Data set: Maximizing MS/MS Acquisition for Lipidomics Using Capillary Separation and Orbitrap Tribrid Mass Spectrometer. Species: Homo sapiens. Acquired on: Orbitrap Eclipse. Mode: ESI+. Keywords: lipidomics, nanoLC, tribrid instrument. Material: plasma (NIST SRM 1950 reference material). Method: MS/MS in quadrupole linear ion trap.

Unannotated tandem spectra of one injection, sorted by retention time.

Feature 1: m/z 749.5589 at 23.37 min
Ion m/z, I(rel)
146.929, 9
184.103, 100
185.061, 14
186.014, 4
566.523, 94
566.959, 4
608.441, 4
690.492, 68

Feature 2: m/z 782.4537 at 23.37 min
Ion m/z, I(rel)
183.857, 100
521.388, 3

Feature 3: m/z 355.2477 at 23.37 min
Ion m/z, I(rel)
56.951, 15
69.077, 3
71.052, 4
72.998, 72
81.086, 3
82.996, 4
85.051, 3
91.112, 68
97.090, 4
108.985, 4
119.064, 3
165.111, 4
249.085, 7
267.129, 9
268.915, 19
284.974, 100
295.232, 3

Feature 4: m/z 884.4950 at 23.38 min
Ion m/z, I(rel)
86.068, 56
95.090, 24
125.053, 14
184.070, 100
186.075, 26
187.029, 20
225.092, 26
241.004, 15
243.062, 22
243.903, 20
271.930, 23
282.886, 15
283.867, 26
287.240, 26
288.016, 29
299.115, 77
339.378, 27
346.314, 23
373.374, 16
391.128, 16
482.164, 25
483.517, 20
495.197, 15
502.286, 90
503.431, 43
504.473, 17
509.143, 15
548.436, 14
560.196, 17
570.611, 33
579.272, 27
615.082, 28
626.608, 51
644.557, 47
645.623, 15
840.274, 41

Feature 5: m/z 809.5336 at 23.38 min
Ion m/z, I(rel)
86.102, 6
184.081, 100
184.985, 12
186.038, 10

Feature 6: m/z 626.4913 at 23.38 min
Ion m/z, I(rel)
68.977, 9
71.027, 9
81.039, 12
90.969, 14
92.970, 13
111.148, 9
119.113, 11
121.111, 12
148.987, 16
150.000, 9
151.025, 9
159.048, 17
166.959, 17
215.016, 100
221.106, 45
222.074, 11
223.071, 28
225.015, 48
225.969, 12
226.937, 29
238.743, 18
239.149, 45
239.942, 16
241.035, 27
271.187, 19
295.169, 22
295.969, 9
297.137, 31
299.234, 10
300.837, 15
313.066, 11
339.284, 21
340.335, 13
355.030, 24
369.123, 12
371.055, 12

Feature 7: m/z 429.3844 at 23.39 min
Ion m/z, I(rel)
56.989, 7
71.081, 8
149.132, 7
163.127, 21
165.092, 100
175.098, 5
177.074, 10
187.180, 4
191.077, 11
201.130, 5
203.161, 4
205.153, 15
215.129, 3
219.141, 10
233.229, 6
247.163, 3
275.254, 4
289.229, 4
303.272, 4
317.243, 3
359.167, 4
373.361, 3
401.419, 6
411.374, 4

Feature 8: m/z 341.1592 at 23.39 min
Ion m/z, I(rel)
54.953, 10
56.947, 16
67.018, 3
68.994, 4
71.051, 7
73.005, 98
74.993, 5
80.969, 7
85.059, 4
91.093, 100
95.095, 10
99.032, 67
123.108, 4
131.033, 3
177.095, 4
187.047, 3
281.239, 3
285.271, 5
323.100, 5
325.055, 37

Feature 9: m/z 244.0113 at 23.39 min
Ion m/z, I(rel)
54.927, 68
56.999, 6
70.979, 3
73.004, 27
83.068, 100
84.983, 8
103.052, 4
107.137, 4
111.955, 6
113.973, 4
141.128, 5
157.908, 7
159.904, 21
162.098, 5
163.203, 6
170.107, 4
184.109, 4
188.055, 11
197.992, 7
201.966, 3
215.926, 13
226.132, 12

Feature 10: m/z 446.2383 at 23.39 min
Ion m/z, I(rel)
56.943, 8
69.028, 7
71.082, 12
73.040, 26
81.064, 7
83.019, 8
91.028, 27
97.040, 7
99.034, 95
102.083, 6
119.104, 6
121.090, 7
123.069, 6
139.110, 18
140.061, 8
148.962, 24
150.042, 9
150.964, 6
167.022, 18
168.075, 10
185.114, 15
186.120, 10
203.070, 36
204.102, 36
205.111, 24
225.142, 7
225.955, 6
325.978, 7
341.021, 8
341.743, 15
342.101, 9
358.927, 27
359.427, 7
359.982, 100
428.382, 29
430.208, 7

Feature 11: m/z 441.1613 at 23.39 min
Ion m/z, I(rel)
56.986, 13
66.988, 7
68.975, 19
71.094, 12
83.111, 14
95.089, 21
97.052, 19
102.003, 8
108.988, 20
121.124, 12
127.019, 6
129.164, 7
133.128, 8
135.011, 10
137.037, 6
143.093, 6
148.964, 6
152.895, 12
159.053, 64
163.024, 15
177.033, 6
181.126, 21
198.980, 8
202.160, 7
202.982, 8
247.169, 9
265.156, 20
285.130, 6
315.304, 8
341.391, 9
352.174, 100
356.977, 10
370.718, 8
381.427, 63
385.218, 17
395.200, 7

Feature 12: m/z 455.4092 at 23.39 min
Ion m/z, I(rel)
57.023, 9
68.960, 4
71.056, 12
80.985, 11
83.039, 5
85.076, 5
95.066, 5
99.098, 3
109.066, 8
123.061, 4
125.100, 5
149.089, 22
152.991, 4
166.999, 13
174.916, 4
185.147, 5
195.086, 3
202.030, 7
213.155, 16
231.103, 100
330.322, 4
343.173, 3
346.250, 3
357.125, 4
364.695, 5
399.287, 12
420.467, 4

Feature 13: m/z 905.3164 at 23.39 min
Ion m/z, I(rel)
81.007, 5
95.113, 7
100.042, 7
104.129, 11
184.122, 5
266.972, 3
267.321, 100
305.973, 21
306.957, 6
437.259, 5
460.798, 3
583.348, 3
606.461, 3
722.604, 5
825.805, 3
855.390, 4

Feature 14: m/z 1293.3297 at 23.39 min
Ion m/z, I(rel)
97.109, 10
126.016, 15
142.084, 8
196.796, 13
224.197, 8
267.993, 14
277.269, 9
294.176, 27
463.874, 31
490.111, 70
502.833, 12
517.925, 16
521.974, 43
522.416, 13
534.140, 48
536.702, 12
548.016, 12
564.995, 7
576.087, 10
594.071, 7
598.028, 10
632.016, 15
644.927, 15
646.353, 19
660.349, 21
688.374, 13
718.472, 11
728.358, 9
730.088, 19
771.989, 18
772.324, 100
773.887, 9
833.252, 21
836.214, 7
863.498, 11
1177.466, 8

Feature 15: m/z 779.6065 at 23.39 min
Ion m/z, I(rel)
86.108, 17
146.968, 47
184.085, 44
573.502, 4
574.559, 28
595.529, 13
596.539, 100
720.574, 40

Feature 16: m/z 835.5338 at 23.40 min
Ion m/z, I(rel)
86.067, 6
184.066, 100
185.106, 26
186.099, 17
575.557, 4

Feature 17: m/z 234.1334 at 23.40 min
Ion m/z, I(rel)
44.913, 17
54.908, 11
56.955, 5
70.976, 7
83.028, 12
84.903, 5
87.014, 3
88.994, 6
94.072, 4
94.918, 3
99.095, 6
100.977, 9
111.134, 69
121.872, 5
128.928, 5
146.144, 3
147.036, 12
155.011, 85
160.874, 3
164.122, 4
173.102, 84
173.974, 6
177.952, 3
179.049, 3
198.914, 4
215.917, 3
217.198, 100
219.092, 4

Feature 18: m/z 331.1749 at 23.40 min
Ion m/z, I(rel)
54.898, 13
56.967, 12
68.973, 8
72.927, 8
81.000, 9
83.044, 6
89.029, 3
91.120, 6
92.031, 3
95.029, 6
96.981, 5
99.002, 100
101.001, 4
108.051, 11
109.056, 8
117.050, 11
123.033, 3
147.063, 3
149.074, 10
162.932, 3
165.018, 14
175.166, 4
177.014, 14
187.080, 4
190.840, 4
214.811, 6
216.965, 4
219.020, 4
229.067, 8
242.042, 4
243.077, 4
257.253, 3
270.869, 7
271.174, 9
275.061, 13
313.223, 10

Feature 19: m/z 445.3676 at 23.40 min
Ion m/z, I(rel)
56.983, 15
69.022, 6
71.071, 19
72.991, 18
81.105, 6
83.089, 6
91.066, 21
97.117, 7
121.081, 7
123.157, 4
137.119, 3
139.080, 27
140.128, 9
148.989, 18
163.068, 4
165.054, 6
167.040, 12
177.113, 4
185.126, 26
186.138, 16
193.122, 5
203.158, 100
204.147, 54
221.094, 4
223.036, 4
225.182, 4
307.368, 5
316.236, 3
324.768, 3
325.129, 3
341.030, 13
342.981, 4
359.001, 67
417.419, 3

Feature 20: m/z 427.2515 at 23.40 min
Ion m/z, I(rel)
56.964, 12
58.060, 3
72.057, 5
80.980, 4
97.075, 4
121.149, 13
122.118, 7
139.135, 34
140.136, 16
167.047, 3
185.084, 31
186.077, 16
203.101, 100
204.147, 61
212.978, 5
213.960, 4
214.963, 7
215.973, 6
228.976, 18
229.956, 19
265.085, 5
266.072, 9
279.118, 4
280.081, 9
281.079, 5
282.050, 7
296.043, 6
297.066, 8
298.082, 13
348.187, 4

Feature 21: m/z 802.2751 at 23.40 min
Ion m/z, I(rel)
69.991, 5
81.070, 3
96.090, 3
109.082, 4
123.991, 11
129.998, 12
146.972, 17
152.048, 4
184.112, 21
280.350, 5
313.303, 6
574.002, 6
586.045, 3
587.090, 4
597.592, 8
619.607, 100
630.113, 10
743.546, 21
768.261, 5

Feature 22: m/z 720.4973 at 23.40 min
Ion m/z, I(rel)
85.986, 4
146.918, 12
184.056, 100
185.089, 25
186.118, 11
336.207, 3
385.318, 11
574.528, 4
596.523, 21

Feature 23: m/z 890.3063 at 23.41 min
Ion m/z, I(rel)
82.904, 15
85.976, 13
97.098, 22
102.044, 15
104.131, 25
157.161, 14
184.165, 29
267.201, 28
267.929, 38
268.296, 84
268.965, 19
269.290, 71
303.108, 10
305.812, 13
312.325, 16
460.351, 15
499.396, 13
529.051, 10
540.600, 11
543.342, 13
568.693, 15
569.431, 13
571.530, 11
587.240, 11
590.059, 100
590.453, 17
591.001, 13
595.072, 17
621.555, 23
633.931, 13
648.052, 11
648.625, 24
668.197, 13
805.653, 21
828.058, 13
872.347, 25

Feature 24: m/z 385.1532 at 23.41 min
Ion m/z, I(rel)
56.924, 4
69.092, 5
73.074, 19
74.071, 8
74.990, 7
83.091, 4
84.970, 5
91.009, 19
93.092, 7
97.032, 7
99.056, 4
148.895, 24
150.916, 10
167.006, 24
167.901, 6
169.017, 9
221.153, 35
222.276, 7
222.982, 32
224.978, 67
225.982, 23
226.999, 100
229.115, 15
238.977, 23
239.927, 15
241.007, 42
246.049, 5
274.920, 7
297.003, 17
298.036, 4
299.030, 13
300.052, 6
301.029, 29
331.134, 36
358.773, 11
369.413, 6

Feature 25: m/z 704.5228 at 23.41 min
Ion m/z, I(rel)
124.932, 3
184.095, 100
185.032, 29
185.982, 13

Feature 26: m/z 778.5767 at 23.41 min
Ion m/z, I(rel)
86.043, 17
146.981, 41
184.040, 13
463.250, 4
573.597, 28
595.579, 100
719.568, 43

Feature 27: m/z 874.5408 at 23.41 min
Ion m/z, I(rel)
86.119, 9
184.001, 31
280.352, 3
286.980, 100
299.200, 3
305.046, 9
405.306, 7
423.223, 4
464.326, 54
470.179, 5
482.246, 7
576.263, 15
712.492, 3

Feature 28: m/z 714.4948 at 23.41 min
Ion m/z, I(rel)
86.123, 3
133.080, 20
183.987, 100
545.414, 4
573.500, 56

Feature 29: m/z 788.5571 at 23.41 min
Ion m/z, I(rel)
81.062, 4
85.115, 3
86.121, 5
95.101, 4
184.085, 100
185.096, 5
186.085, 3
267.246, 18
310.335, 20
490.087, 4
647.533, 5

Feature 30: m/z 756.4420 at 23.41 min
Ion m/z, I(rel)
86.863, 27
88.034, 17
184.099, 100
496.433, 5

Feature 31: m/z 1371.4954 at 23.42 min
Ion m/z, I(rel)
461.690, 15
462.715, 12
463.456, 10
464.689, 11
475.703, 6
490.795, 20
505.837, 7
507.107, 8
518.861, 9
521.665, 13
531.464, 8
532.734, 8
546.046, 7
550.166, 8
558.890, 7
572.888, 14
574.901, 33
584.839, 6
587.821, 8
588.878, 19
589.914, 13
603.978, 7
606.956, 6
616.031, 14
616.957, 100
622.822, 9
630.799, 14
647.873, 14
648.982, 77
662.890, 16
675.022, 11
676.007, 69
758.152, 11
800.144, 12
825.802, 6
828.391, 7

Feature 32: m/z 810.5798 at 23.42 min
Ion m/z, I(rel)
86.093, 5
184.090, 100
184.977, 15
186.097, 10

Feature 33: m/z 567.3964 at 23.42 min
Ion m/z, I(rel)
81.079, 3
104.082, 3
109.104, 100
455.087, 11
455.505, 6
511.298, 28
549.429, 5

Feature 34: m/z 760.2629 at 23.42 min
Ion m/z, I(rel)
72.901, 5
81.054, 3
83.081, 3
86.023, 6
95.133, 6
109.063, 3
184.023, 100
185.104, 21
185.957, 22
187.109, 4
223.031, 8
239.141, 5
285.027, 7
299.098, 10
300.222, 5
355.108, 32
358.956, 13
371.083, 5
429.148, 7

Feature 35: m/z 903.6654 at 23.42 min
Ion m/z, I(rel)
74.048, 100
97.112, 5
154.949, 3
184.062, 9
327.976, 6
339.335, 6
340.360, 3
528.519, 3
570.644, 37
625.493, 4
625.913, 5
626.391, 26
626.791, 4
803.356, 4

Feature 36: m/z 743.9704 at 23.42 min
Ion m/z, I(rel)
69.002, 12
71.008, 4
74.002, 5
83.086, 16
97.063, 14
111.090, 6
125.077, 3
184.056, 25
240.186, 100
266.205, 10
412.503, 4
454.731, 4
469.784, 5
490.081, 58
496.764, 5
511.888, 9
534.043, 22
538.979, 15
620.883, 10
700.284, 49

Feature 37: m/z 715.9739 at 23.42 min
Ion m/z, I(rel)
86.093, 3
184.100, 100
356.663, 8
357.096, 4
384.878, 26
399.782, 9
400.718, 9
426.854, 30
468.795, 15
469.227, 6
472.952, 4
483.663, 6
484.020, 4
495.727, 4
510.904, 26
514.689, 4
515.082, 8
536.651, 6
542.928, 11
563.918, 4
564.851, 6
578.899, 14
579.250, 4
592.017, 6
606.034, 16

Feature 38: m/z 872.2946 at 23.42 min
Ion m/z, I(rel)
74.029, 9
85.000, 8
98.012, 4
111.125, 7
125.070, 6
126.157, 9
140.150, 7
146.837, 8
150.929, 8
154.163, 7
184.024, 44
196.113, 7
210.203, 6
240.041, 4
247.796, 4
283.088, 10
294.293, 23
387.860, 6
518.451, 4
526.200, 10
573.848, 5
589.567, 4
589.928, 100
590.278, 39
599.415, 5
621.560, 7
622.048, 10
633.931, 14
634.356, 10
718.154, 8
742.434, 5
745.912, 6
771.364, 5
784.358, 4
795.105, 5
804.751, 6

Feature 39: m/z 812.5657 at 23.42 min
Ion m/z, I(rel)
81.087, 4
83.076, 3
86.104, 6
98.994, 3
109.009, 6
154.956, 27
184.002, 100
184.989, 9
225.268, 4
254.224, 4
272.326, 5
299.295, 62
369.385, 3
379.225, 5
416.348, 9
434.465, 16

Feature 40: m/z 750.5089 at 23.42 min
Ion m/z, I(rel)
86.102, 6
93.076, 5
95.131, 8
117.103, 3
119.071, 4
156.891, 3
184.040, 100
185.062, 9
185.968, 3
225.263, 3
567.558, 19
609.521, 91
691.589, 12
